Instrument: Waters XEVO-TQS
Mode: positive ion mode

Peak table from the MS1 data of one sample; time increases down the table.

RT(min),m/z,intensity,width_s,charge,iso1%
12.20,493.638,2.2e5,19,-,-
12.25,449.085,5.5e5,38,-,-
12.25,422.968,4.8e5,41,-,-
12.25,492.678,4.3e5,28,-,-
12.25,508.680,3.6e5,22,-,-
12.25,491.013,3.4e5,51,-,-
12.31,396.210,7.4e5,13,-,-
12.31,140.073,7.3e5,32,-,-
12.31,359.018,6.2e5,32,-,-
12.31,436.603,5.9e5,19,-,-
12.31,178.934,4.4e5,35,-,-
12.31,429.945,4.3e5,28,-,-
12.36,278.741,7.0e5,25,-,-
12.36,433.338,5.8e5,35,-,-
12.36,268.690,5.7e5,47,-,-
12.36,490.949,4.6e5,35,-,-
12.36,507.656,4.4e5,28,-,-
12.36,269.330,2.6e5,44,-,-
12.41,359.082,6.8e5,19,-,-
12.41,466.049,6.4e5,57,-,-
12.41,448.957,6.2e5,16,-,-
12.41,166.898,6.0e5,19,-,-
12.41,395.634,5.1e5,32,-,-
12.41,350.952,5.1e5,16,-,-
12.41,139.945,5.0e5,79,-,-
12.41,500.999,4.8e5,16,-,-
12.41,139.753,3.9e5,25,-,-
12.41,124.131,3.4e5,25,-,-
12.46,231.047,8.7e5,41,-,-
12.46,493.446,8.4e5,22,-,-
12.46,492.870,7.7e5,32,-,-
12.46,514.569,6.5e5,25,-,-
12.46,119.137,4.7e5,32,-,-
12.46,467.265,3.2e5,25,-,-
12.52,230.791,9.2e5,38,-,-
12.52,422.456,7.4e5,47,-,-
12.52,492.998,6.8e5,47,-,-
12.52,430.073,5.5e5,22,-,-
12.52,436.155,5.1e5,19,-,-
12.52,421.560,4.7e5,57,-,-
12.52,269.266,2.8e5,32,-,-
12.57,167.090,1.5e6,13,-,-
12.57,421.624,9.7e5,22,-,-
12.57,166.834,7.9e5,16,-,-
12.57,433.082,7.8e5,38,-,-
12.57,120.098,7.7e5,16,-,-
12.57,149.868,5.3e5,25,-,-
12.57,492.806,4.7e5,57,-,-
12.57,422.584,4.4e5,44,-,-
12.62,492.934,8.5e5,32,-,-
12.62,514.890,6.9e5,25,-,-
12.62,493.382,6.7e5,41,-,-
12.62,448.829,6.6e5,32,-,-
12.62,396.018,5.9e5,51,-,-
12.62,191.034,5.8e5,66,-,-
12.62,432.570,4.8e5,25,-,-
12.62,395.890,4.8e5,47,-,-
12.62,250.829,3.9e5,19,-,-
12.67,493.190,1.0e6,25,-,-
12.67,421.752,8.2e5,57,-,-
12.67,422.776,6.8e5,19,-,-
12.67,465.985,6.7e5,35,-,-
12.67,139.817,5.6e5,28,-,-
12.67,181.239,5.0e5,22,-,-
12.67,466.305,3.7e5,25,-,-
12.73,148.844,8.9e5,32,-,-
12.73,148.780,7.2e5,41,-,-
12.73,515.082,6.2e5,60,-,-
12.73,448.637,5.1e5,32,-,-
12.73,465.921,4.3e5,66,-,-
12.73,139.561,3.6e5,25,-,-
12.73,179.254,3.5e5,22,-,-
12.78,278.805,1.2e6,22,-,-
12.78,230.919,1.2e6,22,-,-
12.78,278.933,6.7e5,152,-,-
12.78,432.826,5.4e5,28,-,-
12.78,517.194,3.4e5,16,-,-
12.83,119.970,8.2e5,22,-,-
12.83,279.061,7.5e5,35,-,-
12.83,166.706,7.3e5,41,-,-
12.83,181.175,7.2e5,25,-,-
12.83,423.032,5.2e5,38,-,-
12.83,120.290,3.8e5,73,-,-
12.83,429.881,3.2e5,47,-,-
12.83,161.777,2.9e5,25,-,-
12.89,157.743,1.2e6,25,-,-
12.89,279.189,9.9e5,22,-,-
12.89,269.010,9.5e5,16,-,-
12.89,167.346,3.5e5,13,-,-
12.89,119.329,3.1e5,16,-,-
12.89,252.749,2.9e5,32,-,-
12.94,118.945,1.1e6,25,-,-
12.94,268.754,5.4e5,22,-,-
12.94,493.318,5.1e5,44,-,-
12.94,181.047,3.7e5,41,-,-
12.99,394.994,1.2e6,38,-,-
12.99,230.663,4.9e5,38,-,-
12.99,493.702,3.5e5,28,-,-
13.04,149.036,1.1e6,22,-,-
13.04,140.073,8.6e5,70,-,-
